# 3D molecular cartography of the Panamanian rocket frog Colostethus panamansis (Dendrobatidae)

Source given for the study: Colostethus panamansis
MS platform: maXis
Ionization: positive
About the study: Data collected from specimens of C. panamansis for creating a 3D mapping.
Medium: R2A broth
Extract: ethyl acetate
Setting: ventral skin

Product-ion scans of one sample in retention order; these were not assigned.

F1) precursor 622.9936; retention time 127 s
331.9544 [1056], 351.9575 [840], 353.9545 [590], 373.9632 [642], 393.9708 [2274], 413.9764 [1445], 415.9720 [1394], 455.9873 [2001], 457.9803 [701], 475.9922 [2317], 477.9887 [4009], 540.0060 [10000], 541.0090 [1509], 558.0178 [3101]

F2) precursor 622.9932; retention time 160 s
287.9459 [604], 289.9424 [628], 331.9535 [1191], 351.9605 [796], 393.9704 [2356], 413.9774 [1345], 415.9739 [1251], 455.9863 [2145], 475.9944 [2441], 477.9880 [4310], 478.9924 [610], 540.0074 [10000], 541.0107 [1324], 558.0179 [3184]

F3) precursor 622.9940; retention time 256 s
289.9435 [499], 331.9523 [1020], 351.9582 [663], 393.9697 [2348], 413.9769 [1227], 415.9731 [1084], 455.9857 [1895], 457.9849 [695], 475.9930 [2292], 477.9895 [3469], 478.9876 [530], 540.0055 [10000], 541.0094 [958], 558.0168 [3078]

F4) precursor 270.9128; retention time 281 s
123.0788 [833], 136.9318 [1158], 147.9299 [587], 148.9283 [666], 154.9442 [3591], 172.9508 [3418], 190.9633 [10000], 198.8878 [706], 232.9222 [626], 234.9029 [595], 235.0961 [603], 242.9110 [959], 252.9204 [2157], 258.9731 [1420]

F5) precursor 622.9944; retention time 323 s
329.9563 [539], 331.9537 [1296], 351.9564 [758], 393.9692 [1973], 395.9643 [563], 413.9761 [1309], 415.9720 [1431], 455.9864 [2346], 457.9827 [577], 475.9933 [1906], 477.9904 [3602], 540.0061 [10000], 541.0102 [1307], 558.0164 [2883]

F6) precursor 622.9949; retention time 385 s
289.9427 [552], 331.9528 [1117], 351.9596 [892], 353.9529 [536], 393.9686 [2013], 413.9747 [1293], 415.9706 [1202], 455.9868 [1888], 457.9819 [662], 475.9933 [2162], 477.9880 [3832], 540.0052 [10000], 541.0080 [925], 558.0157 [2830]

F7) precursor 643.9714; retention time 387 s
133.9690 [2658], 362.8093 [2658], 414.0319 [2777], 487.3277 [4167], 491.7063 [2738], 515.3066 [2777], 540.9710 [2738], 543.7132 [2777], 579.3643 [3175], 602.0347 [10000]

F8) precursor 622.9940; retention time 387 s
331.9555 [1033], 351.9579 [577], 353.9555 [499], 393.9698 [1707], 413.9763 [1016], 415.9718 [1240], 455.9857 [1810], 457.9795 [531], 475.9940 [2271], 477.9894 [3607], 478.9911 [447], 540.0063 [10000], 541.0085 [1240], 558.0151 [3394]

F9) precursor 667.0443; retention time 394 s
331.9567 [306], 354.9384 [287], 456.0085 [287], 473.7319 [306], 477.9860 [283], 479.0014 [287], 514.2545 [341], 540.0065 [1004], 585.7798 [291], 621.7536 [295], 621.9606 [427], 622.0303 [10000], 623.0360 [1268], 624.0238 [442]

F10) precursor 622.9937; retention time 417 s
269.9373 [536], 289.9426 [664], 331.9534 [1186], 351.9591 [891], 373.9632 [541], 393.9703 [2097], 413.9771 [1292], 415.9758 [1319], 455.9869 [1948], 475.9935 [2334], 477.9900 [3625], 540.0054 [10000], 541.0080 [1238], 558.0182 [2838]

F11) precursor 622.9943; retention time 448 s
289.9412 [688], 331.9530 [969], 351.9581 [813], 393.9710 [2103], 413.9774 [1254], 415.9721 [1266], 455.9865 [2007], 457.9797 [736], 475.9932 [2128], 477.9877 [3613], 478.9876 [539], 540.0060 [10000], 541.0087 [1345], 558.0160 [3170]

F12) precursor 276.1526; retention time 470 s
120.0797 [2115], 175.0851 [1753], 204.9401 [2257], 222.9550 [3113], 224.9319 [2383], 231.1475 [2766], 240.9632 [7842], 241.9654 [2747], 244.9329 [1864], 258.9746 [10000], 259.1435 [2037], 259.9754 [2524], 260.9535 [4500], 262.9335 [2666]

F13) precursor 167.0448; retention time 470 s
108.0512 [546], 115.0028 [1005], 118.0427 [619], 133.0150 [4502], 134.0129 [1930], 135.0043 [801], 149.0467 [634], 151.0218 [10000], 152.0280 [1384], 153.0036 [743], 153.0294 [976]

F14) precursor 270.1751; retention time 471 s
98.0594 [1493], 110.0606 [330], 113.1079 [357], 138.1257 [678], 141.1022 [867], 148.1133 [273], 166.1222 [1005], 183.1487 [5747], 184.1530 [487], 211.1437 [10000], 212.1462 [1263], 225.1681 [237], 226.1448 [369], 253.1635 [674]

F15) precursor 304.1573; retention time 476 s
120.0790 [679], 121.0765 [587], 129.1032 [1009], 175.0843 [1595], 196.0936 [651], 200.1061 [1541], 201.0229 [582], 216.1514 [623], 217.1333 [4746], 244.1503 [738], 245.1282 [10000], 246.1291 [1632], 263.1984 [582], 287.1511 [949]

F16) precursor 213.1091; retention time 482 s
97.0534 [2888], 100.0780 [2744], 122.0983 [3127], 139.1276 [5273], 156.0833 [2363], 164.9483 [2196], 166.9453 [3867], 167.1337 [2386], 171.0303 [2219], 173.0680 [4082], 174.0775 [8354], 187.1089 [2434], 202.9350 [2219], 202.9662 [10000]

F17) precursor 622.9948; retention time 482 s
289.9438 [659], 331.9546 [983], 351.9615 [902], 393.9707 [2241], 413.9764 [1441], 415.9714 [1439], 455.9876 [1705], 457.9839 [742], 475.9938 [2181], 477.9900 [3586], 478.9864 [618], 540.0068 [10000], 541.0059 [1134], 558.0161 [3275]

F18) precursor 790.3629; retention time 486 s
167.1551 [3421], 168.1590 [3116], 195.1495 [8737], 280.1590 [2782], 337.1506 [2546], 377.2115 [2546], 398.0746 [1641], 414.1903 [3283], 426.1861 [2059], 480.7133 [2406], 511.2477 [10000], 512.2664 [3533], 547.2784 [4160], 580.2701 [2142]

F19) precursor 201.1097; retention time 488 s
99.0571 [419], 103.0541 [690], 110.1018 [396], 115.0957 [396], 130.9256 [592], 148.9327 [572], 154.0650 [7500], 155.0679 [1434], 172.0770 [858], 179.0556 [936], 180.0761 [458], 181.0753 [10000], 182.0800 [1908], 201.1108 [482]

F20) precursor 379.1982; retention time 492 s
114.0920 [663], 118.1006 [822], 128.0736 [734], 151.0766 [3904], 152.0774 [681], 175.0979 [704], 183.1559 [746], 190.0874 [623], 202.0931 [710], 229.1075 [945], 229.1525 [10000], 230.1547 [934], 237.0988 [2067], 269.0988 [611]

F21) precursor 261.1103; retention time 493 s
107.0603 [784], 113.1054 [1039], 130.0647 [974], 141.1026 [990], 148.0760 [566], 152.1059 [1061], 156.0806 [598], 157.0755 [1072], 159.0889 [566], 169.1292 [1442], 174.0901 [5229], 175.0851 [2035], 197.1299 [10000], 245.0900 [984]

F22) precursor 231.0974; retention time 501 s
130.0664 [1478], 132.0833 [855], 143.0711 [6455], 144.0828 [1910], 146.0613 [1677], 154.0643 [1528], 156.0800 [2026], 157.0861 [962], 158.0967 [10000], 159.0990 [1603], 168.0787 [2668], 169.0846 [781], 183.9134 [776], 214.0847 [1394]

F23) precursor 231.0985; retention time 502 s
130.0632 [2013], 143.0720 [4988], 144.0813 [1654], 146.0614 [2026], 154.0637 [1287], 156.0812 [1804], 157.0860 [793], 158.0972 [10000], 159.1007 [1340], 167.0723 [1942], 168.0819 [3813], 169.0842 [1161], 188.0710 [1065], 204.9394 [1357]

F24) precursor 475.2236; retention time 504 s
131.0079 [352], 133.0870 [514], 209.1299 [339], 227.1353 [818], 232.0830 [316], 233.0845 [296], 238.1183 [352], 249.1187 [10000], 250.1257 [1559], 251.1170 [1764], 257.1748 [401], 267.1353 [841], 309.1516 [296], 330.1328 [296]

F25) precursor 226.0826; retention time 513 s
97.9984 [435], 111.0572 [386], 120.0435 [372], 125.0706 [2917], 127.0479 [721], 137.0349 [445], 144.0419 [454], 151.0502 [395], 153.1014 [1225], 156.9693 [435], 165.0215 [1570], 165.0947 [467], 181.0972 [10000], 207.0484 [399]

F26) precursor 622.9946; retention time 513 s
289.9428 [764], 331.9539 [910], 351.9593 [785], 393.9700 [2085], 413.9759 [1403], 415.9699 [1708], 455.9872 [2362], 457.9847 [631], 475.9938 [2380], 477.9877 [4250], 478.9880 [610], 540.0055 [10000], 541.0106 [1555], 558.0170 [3708]

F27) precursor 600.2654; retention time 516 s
101.0698 [1348], 153.1386 [4534], 181.1331 [5054], 209.1263 [10000], 213.1260 [685], 229.1512 [1727], 263.1388 [7354], 264.1424 [2634], 301.0554 [780], 332.0952 [886], 338.1712 [1282], 339.1707 [1526], 351.1262 [613], 498.2167 [629]

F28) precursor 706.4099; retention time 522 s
151.0687 [5753], 186.0928 [6091], 189.0512 [6312], 211.1498 [7819], 233.1219 [9606], 245.0313 [5753], 250.0171 [5588], 415.1353 [5753], 495.2759 [5753], 527.9914 [5866], 586.2372 [5809], 622.0334 [5697], 636.6994 [5753], 704.4348 [10000]

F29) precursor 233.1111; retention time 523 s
99.0965 [927], 108.0388 [660], 110.0943 [1871], 127.0483 [1078], 127.0840 [2512], 138.0906 [1053], 155.1170 [7422], 156.1218 [1700], 168.9217 [628], 170.0501 [749], 183.1109 [10000], 184.1127 [2588], 184.9610 [710], 185.9282 [616]

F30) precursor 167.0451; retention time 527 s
121.0834 [1790], 133.0132 [9438], 134.0116 [1837], 135.0098 [1198], 148.0942 [1198], 149.0425 [1182], 149.1121 [1198], 150.0399 [1357], 151.0224 [10000], 152.0228 [2173], 153.0201 [2173], 153.1724 [1102], 156.9998 [1373]
